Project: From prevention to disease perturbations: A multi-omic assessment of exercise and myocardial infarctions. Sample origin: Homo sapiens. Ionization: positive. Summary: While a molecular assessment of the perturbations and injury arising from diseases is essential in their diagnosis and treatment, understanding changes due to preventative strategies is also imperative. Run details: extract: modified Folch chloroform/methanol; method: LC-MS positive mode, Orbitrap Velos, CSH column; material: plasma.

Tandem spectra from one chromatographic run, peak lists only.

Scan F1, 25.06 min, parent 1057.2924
strong (>30%): 355.059 356.091 357.132 281.008 429.035 430.114 505.122 431.138
medium (5-30%): 282.090 283.072 503.187 1040.219 506.139 504.151 342.105 267.011 358.171 432.132

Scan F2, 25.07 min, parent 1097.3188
strong (>30%): 1078.818 1074.972 1082.987 1078.144 547.483 461.191 1037.824 1068.682
medium (5-30%): 1053.796 1054.607 1080.317 767.684 789.498 1062.330 1012.348 805.598 515.538 1015.770

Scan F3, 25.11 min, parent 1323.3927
strong (>30%): 1275.335 673.711
medium (5-30%): 674.719 672.785 1274.165 1053.410
weak (<5%): 1052.410 1051.307 979.436 978.465 608.390 1260.578 831.323

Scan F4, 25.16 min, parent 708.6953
strong (>30%): 650.644 632.679
medium (5-30%): 690.700 691.605 663.601 673.645 523.647 581.423 648.653 435.259 582.506 536.537 690.031
weak (<5%): 654.736 672.687 653.619 463.509 580.503

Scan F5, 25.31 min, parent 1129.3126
strong (>30%): 355.065 429.091 430.080 431.087 356.067 341.016 357.059 281.023
medium (5-30%): 503.091 1113.136 505.152 504.067 266.979 343.049 342.018 282.005 325.063 283.021

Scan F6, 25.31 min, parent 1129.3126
strong (>30%): 429.062 355.091 430.077 356.065 341.096
medium (5-30%): 281.053 503.088 504.122 1112.133 342.044 267.004 325.009 282.040 359.084 299.080
weak (<5%): 577.244 267.999 415.109

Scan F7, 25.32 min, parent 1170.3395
strong (>30%): 1055.828 1157.053 1112.975 1128.893 1126.807 1051.135 1160.605 1153.070
medium (5-30%): 1001.075 1130.642 1139.638 891.764 1136.806 1144.577 1166.646 1134.958 1111.175 887.482

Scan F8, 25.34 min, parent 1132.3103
strong (>30%): 431.059 355.123 357.017 429.084 430.048 356.046 432.086 341.035 342.993 280.982
medium (5-30%): 505.079 359.038 358.095 282.017 283.014 504.102 342.004 506.137

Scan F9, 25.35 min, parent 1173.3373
strong (>30%): 926.952 1141.652 879.766 1137.423 1117.800 1113.934 1043.706 1097.492 949.653 1154.981
medium (5-30%): 1129.702 535.150 1127.871 1153.857 1145.466 1132.720

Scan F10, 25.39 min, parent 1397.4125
strong (>30%): 1349.428 1348.698
medium (5-30%): 1347.888 1127.392
weak (<5%): 1126.463 1053.314 1125.256 905.374 1346.354 1052.291 903.401 904.457 1335.296 830.419

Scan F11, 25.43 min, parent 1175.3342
strong (>30%): 1126.418 1147.849 1161.886 1166.329 1129.038 1157.719 1146.021 920.177 507.370 664.787 996.930
medium (5-30%): 923.515 1163.558 940.907 1162.584 1104.593 951.171 701.714

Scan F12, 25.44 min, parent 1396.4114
strong (>30%): 1348.290 1347.526
medium (5-30%): 1126.283 1346.511
weak (<5%): 1125.325 1052.382 1348.913 904.213 1309.212 607.188 1333.811 978.294 1051.525 681.182 429.154

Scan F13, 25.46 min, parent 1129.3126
strong (>30%): 355.029 429.034 431.054 430.055 356.038 356.995 340.973 280.989
medium (5-30%): 1113.212 266.930 503.074 504.097 341.991 324.985 505.114 1097.171 342.977 282.040

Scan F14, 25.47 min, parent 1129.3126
strong (>30%): 429.091 355.092 430.095 356.082 341.037
medium (5-30%): 281.073 503.113 504.114 341.991 1112.154 266.999 282.011 325.001 295.111 298.986 577.225
weak (<5%): 358.961 250.990

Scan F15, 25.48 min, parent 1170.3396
strong (>30%): 1155.014 1154.001 849.537 920.801 1113.004 1158.721 1111.885 1115.652 1127.621 1061.961 945.742 1132.550
medium (5-30%): 1157.866 1121.142 578.237 1159.474 965.566 829.632

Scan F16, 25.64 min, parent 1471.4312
strong (>30%): 1423.369 1422.465 1421.661
medium (5-30%): 1200.413 1201.414 1199.501
weak (<5%): 1126.461 1420.453 978.346 904.328 1127.430 979.478 1125.342 1052.372 903.376 1409.422 1408.578 1407.827

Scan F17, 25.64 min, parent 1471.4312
strong (>30%): 1421.542 1422.389 1420.752
medium (5-30%): 1200.448 1199.421 1419.530
weak (<5%): 1125.268 1126.391 977.442 1198.719 1052.335 903.373 978.431 1407.383 1051.256 681.282 755.350 355.072

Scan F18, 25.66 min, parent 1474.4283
strong (>30%): 1424.200 1425.237
medium (5-30%): 1422.867 1203.294
weak (<5%): 1202.236 1201.226 1128.290 1129.234 979.363 1127.309 980.329 1410.041

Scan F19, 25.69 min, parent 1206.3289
strong (>30%): 431.070 429.113 430.134 355.169 357.054 505.197 281.058 356.116 504.160 341.075 432.108 343.024 282.097 503.128 282.998
medium (5-30%): 506.149 342.024 358.118

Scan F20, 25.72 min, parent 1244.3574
strong (>30%): 1226.832 1227.903 1200.639 1216.220 1208.680 1206.250
medium (5-30%): 1113.768 1117.754 1157.846 1068.982 1224.879 1207.751 294.863

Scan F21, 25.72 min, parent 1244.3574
strong (>30%): 1189.818 1225.888 1226.816 1238.575 1191.467 357.433 1215.536
medium (5-30%): 1236.449 1241.900

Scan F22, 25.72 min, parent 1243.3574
strong (>30%): 1225.041 1226.141
medium (5-30%): 522.455 1233.666 747.719 1089.620 576.437 1234.518 535.536 724.231 1197.189 1191.238 1219.437 1223.722 738.019 1023.781

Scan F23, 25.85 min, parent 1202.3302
strong (>30%): 429.007 355.053 280.953 502.980 430.042 340.972
medium (5-30%): 356.110 504.123 341.922 1186.210 324.994 1184.959 282.034 266.981 1170.140 415.103 326.064 298.991

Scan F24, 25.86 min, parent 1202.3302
strong (>30%): 429.043 355.062 503.039 340.969 281.006
medium (5-30%): 1185.053 1183.856 324.966 266.960 414.997 358.976 299.001 326.992
weak (<5%): 264.899 295.129 369.127 1169.317 1141.769

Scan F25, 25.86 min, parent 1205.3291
strong (>30%): 430.184 429.156 356.119 431.088 281.032 355.200 504.143 503.156 1188.043 505.120
medium (5-30%): 282.032 357.075 341.184 432.044 342.073 326.962 282.948 343.019

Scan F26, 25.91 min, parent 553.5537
strong (>30%): 535.575
medium (5-30%): 481.504
weak (<5%): 536.366 313.166 479.377 463.485 497.408

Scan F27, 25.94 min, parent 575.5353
strong (>30%): 557.467 319.224 323.020 339.219 263.280 558.474
medium (5-30%): 313.377 556.447 239.241 245.287 237.091 501.391 175.187 123.094 265.278 135.123 311.202 515.573

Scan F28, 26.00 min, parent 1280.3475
strong (>30%): 355.060 429.026 356.092 431.032 430.063 357.036 281.018 505.053 341.029 503.080 506.121 432.042
medium (5-30%): 342.121 283.042 504.049 358.087 343.001 327.044

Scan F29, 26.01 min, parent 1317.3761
strong (>30%): 1300.122 1110.797 1299.198 1262.062 1184.809 1220.853
medium (5-30%): 1258.450 1260.481 1164.112 710.246 1095.265 1271.947 1276.993 1298.402 1269.867 985.414 925.507 1282.263

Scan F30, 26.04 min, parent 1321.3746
strong (>30%): 1303.818 1206.109 845.594 1233.148 1302.711 1317.796 908.624 1298.451 1052.395 394.375 1264.431 1267.128 1150.971
medium (5-30%): 407.272 1260.935 1263.104 657.646 1283.953

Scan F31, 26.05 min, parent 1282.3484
strong (>30%): 355.140 431.016 357.050 429.026 358.003 430.010 505.193 356.086 281.000 504.115 506.142 432.147 283.096 343.049 507.159
medium (5-30%): 1264.916 341.027 503.063

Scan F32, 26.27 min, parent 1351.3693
strong (>30%): 281.051 221.084 355.070 149.045 341.017 225.043 299.061 266.999 359.028 147.066 207.032
medium (5-30%): 285.008 400.986 239.095 282.052 342.019 356.071 222.084

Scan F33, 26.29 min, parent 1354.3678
strong (>30%): 429.099 355.158 431.053 356.025 430.042 357.085 504.174 281.113 341.097
medium (5-30%): 505.079 342.978 432.136 503.186 326.956 1336.179 342.095 324.969 506.201

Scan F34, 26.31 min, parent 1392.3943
strong (>30%): 1375.087 1357.637 1325.402 1249.543 1360.233
medium (5-30%): 1327.175 1385.499 1349.401 1332.101 1333.549 838.639 675.014 1089.717 1328.382 858.011 1374.014 1242.983 1139.981

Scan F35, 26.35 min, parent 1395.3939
strong (>30%): 1376.098 1350.143 1377.124 1261.978 1307.079 1386.231 1359.809 1336.065 1338.242 1343.810 1142.476 1371.168
medium (5-30%): 1371.892 1302.739 1334.294 429.088 1377.916 1130.679

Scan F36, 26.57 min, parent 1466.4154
strong (>30%): 1408.901 1409.775 1449.087 1455.318 1443.914 1194.120 1432.023 1308.311
medium (5-30%): 1450.444 561.990 1411.558 714.839

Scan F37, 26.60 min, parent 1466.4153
strong (>30%): 1448.095 1409.688 1400.862
medium (5-30%): 1449.146 1454.457 1443.118 1422.163 951.464 977.532 1411.490 1399.972

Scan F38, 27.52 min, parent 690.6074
strong (>30%): 370.331 371.428 673.640 369.333
medium (5-30%): 672.623
weak (<5%): 571.495 631.450 408.495 434.473 274.294 303.368 504.319 301.212 663.719 215.270 560.581 433.274 372.706

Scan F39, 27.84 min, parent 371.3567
strong (>30%): 244.205 288.276 260.228 258.244 274.246 243.191 216.201 204.188 234.234 135.126 230.208 259.240 147.138 162.157 215.173 203.164 190.168
medium (5-30%): 189.180

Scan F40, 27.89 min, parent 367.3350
strong (>30%): 255.162 241.178 159.109 311.207 161.070 227.151 285.224 173.148 201.147 257.199 271.222 213.156 297.245 283.245 259.220 187.141 147.077 199.101

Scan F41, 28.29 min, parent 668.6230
strong (>30%): 370.335 371.355 369.436
medium (5-30%): 651.651 650.572
weak (<5%): 372.054 234.261 640.543 220.185 354.261 288.333 582.693 190.167 232.107 162.203

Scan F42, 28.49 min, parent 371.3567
strong (>30%): 244.233 258.264 260.277 288.312 274.283 216.221 243.243 234.283 135.120 204.206 161.186 190.166 162.175 147.134 259.300 230.219 257.190 149.138

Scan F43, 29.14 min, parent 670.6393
strong (>30%): 303.226
medium (5-30%): 653.538 652.485 301.258 283.215 610.373 612.550
weak (<5%): 369.258 425.405 370.435 635.251 523.708 555.420 626.706 411.378 611.620 585.095 624.498

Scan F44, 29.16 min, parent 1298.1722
strong (>30%): 1278.960 144.109 1280.944 398.217 554.427 400.997 211.050 384.062 649.732 391.970 623.841 216.018 238.755 706.112 200.807 1013.372 122.055 307.997

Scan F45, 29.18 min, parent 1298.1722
strong (>30%): 1280.111 1282.000 1279.100 1281.089 1166.848 1044.812 1247.848 1267.165 1239.907
medium (5-30%): 1127.619 1238.091 1239.189 1197.885 1212.244 1261.730 977.870 577.434 1043.801

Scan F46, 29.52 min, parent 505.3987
strong (>30%): 497.099 487.462 447.123
medium (5-30%): 445.326 387.168 423.031 488.426 446.317 470.197 253.069 329.282 462.293 373.162 307.080 335.072 417.288 463.205 267.256

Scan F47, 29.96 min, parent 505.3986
strong (>30%): 496.998 505.393 487.447
medium (5-30%): 445.345 447.118 387.132 329.324 420.074 253.125 421.079 437.206 488.298 405.341 448.161 446.084 417.141 364.990 449.234

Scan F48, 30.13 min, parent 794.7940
strong (>30%): 479.508 353.325 451.475 507.539 325.319 423.413
medium (5-30%): 409.441 493.484 465.524 339.334 395.367 437.436 535.661 521.651 367.323 297.284 777.700
weak (<5%): 776.674

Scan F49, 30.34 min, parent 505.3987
strong (>30%): 497.053 487.504
medium (5-30%): 445.266 447.440 488.506 420.011 387.016 463.240 420.970 389.033 253.117 387.920 444.248 448.288 469.395 459.560 437.017 445.945

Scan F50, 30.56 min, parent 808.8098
strong (>30%): 423.376 479.476 451.433 507.527 367.331 395.340 339.307
medium (5-30%): 493.457 465.468 353.360 535.580 381.339 790.713 437.402 749.434 521.571 409.360 791.663

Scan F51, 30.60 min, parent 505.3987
strong (>30%): 505.392 497.044 487.247 445.333
medium (5-30%): 447.201 488.477 329.328 468.146 419.866 469.180 252.982 423.097 444.526 447.812 420.950 389.050 393.256 463.367

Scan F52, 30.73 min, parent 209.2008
strong (>30%): 148.998 191.027 166.996
medium (5-30%): 182.216 139.118
weak (<5%): 153.178 126.165

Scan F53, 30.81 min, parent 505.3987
strong (>30%): 496.948 487.259 447.185 445.073 488.226
medium (5-30%): 388.873 420.974 253.160 445.982 463.303 469.134 419.956 423.118 386.933 447.910 470.356 354.897 461.561

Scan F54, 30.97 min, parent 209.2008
strong (>30%): 149.033 190.986 167.032
medium (5-30%): 139.072 182.229
weak (<5%): 151.991 167.908

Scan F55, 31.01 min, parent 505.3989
strong (>30%): 496.927 505.402 487.380 447.230 444.999
medium (5-30%): 488.291 486.507 446.038 462.926 420.098 389.125 469.220 423.114 420.980 424.110 329.405 268.834 345.161

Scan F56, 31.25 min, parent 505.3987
strong (>30%): 496.788 447.047 487.414
medium (5-30%): 421.069 488.289 497.450 420.021 445.399 387.033 448.181 385.294 387.877 423.261 341.363 463.235 371.094 253.262 462.159

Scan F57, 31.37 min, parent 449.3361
strong (>30%): 449.331 141.077 291.166 290.124
medium (5-30%): 431.224 309.226 288.908 389.245 99.109 308.184 364.009 391.043 149.038 362.673 440.790 432.371 330.973 367.021

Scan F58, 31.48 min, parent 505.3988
strong (>30%): 496.850 487.425 447.070 445.193
medium (5-30%): 497.536 488.343 387.151 469.526 446.198 253.092 389.173 420.950 329.382 464.201 461.212 470.290 447.943 388.312

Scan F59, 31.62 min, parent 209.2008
strong (>30%): 149.038 191.050 167.065
medium (5-30%): 139.129
weak (<5%): 153.179 152.105 168.028

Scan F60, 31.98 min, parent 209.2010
strong (>30%): 149.030 191.030 167.019 182.231
medium (5-30%): 139.079
weak (<5%): 69.081 168.061

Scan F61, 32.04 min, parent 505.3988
strong (>30%): 497.044 447.292 487.394 445.161
medium (5-30%): 446.401 253.039 420.879 420.044 329.285 389.140 488.191 437.095 371.277 463.306 423.039 388.067 231.065 417.100

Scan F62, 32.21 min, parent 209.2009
strong (>30%): 149.011 191.021 167.014 139.135 182.193
weak (<5%): 153.157

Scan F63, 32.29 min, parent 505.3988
strong (>30%): 496.842 447.197 487.364
medium (5-30%): 420.860 445.174 419.980 497.573 488.266 446.277 422.936 469.205 419.290 330.287 221.064 486.456 375.193 400.981 363.048

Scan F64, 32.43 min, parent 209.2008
strong (>30%): 149.000 191.030 167.040
medium (5-30%): 182.208 139.106 100.093
weak (<5%): 153.154 189.827

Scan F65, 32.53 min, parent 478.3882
strong (>30%): 167.993
medium (5-30%): 128.953 460.236 457.208 202.076 135.923 384.319

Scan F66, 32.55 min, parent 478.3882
strong (>30%): 460.428 461.297
medium (5-30%): 420.153 418.294 392.937 419.262 459.706 393.980 433.652 411.221 309.151 168.132 421.074 416.015 362.969 335.157 417.163 406.032

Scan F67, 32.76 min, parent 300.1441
strong (>30%): 282.076 283.298 240.003 220.174 245.237
medium (5-30%): 254.175 241.210 201.187 193.164 242.148 258.007 271.835 177.978

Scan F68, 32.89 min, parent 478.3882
strong (>30%): 167.993
medium (5-30%): 460.235 128.953 211.002 213.830 277.032 209.193 430.511 93.069
weak (<5%): 112.079

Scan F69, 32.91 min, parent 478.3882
strong (>30%): 460.402 461.264 418.251
medium (5-30%): 420.069 393.089 433.388 397.161 447.405 446.235 421.009 419.225 394.016 168.064 417.336 411.302 443.135 434.200 405.651

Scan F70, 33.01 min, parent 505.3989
strong (>30%): 505.394 487.532 496.780 447.373 445.263
medium (5-30%): 497.558 488.406 387.009 461.343 419.302 446.683 419.986 349.176 420.868 362.797 291.271 333.140 252.974

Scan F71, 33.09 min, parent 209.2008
strong (>30%): 148.980 190.983 166.981
medium (5-30%): 182.175 139.067 100.088 153.182
weak (<5%): 152.149 126.034 168.121 149.864

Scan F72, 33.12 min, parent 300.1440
strong (>30%): 282.016 283.137 240.160
medium (5-30%): 178.069 112.116 111.135 159.989 199.083 185.165 245.085

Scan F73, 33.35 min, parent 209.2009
strong (>30%): 149.039 191.031 167.022
medium (5-30%): 139.090 182.187 100.119
weak (<5%): 153.163 166.182 152.164 168.028

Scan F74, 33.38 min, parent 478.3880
strong (>30%): 167.993
medium (5-30%): 128.953 460.231 146.852 211.000 440.310 169.964 94.121
weak (<5%): 107.988 388.718 265.070
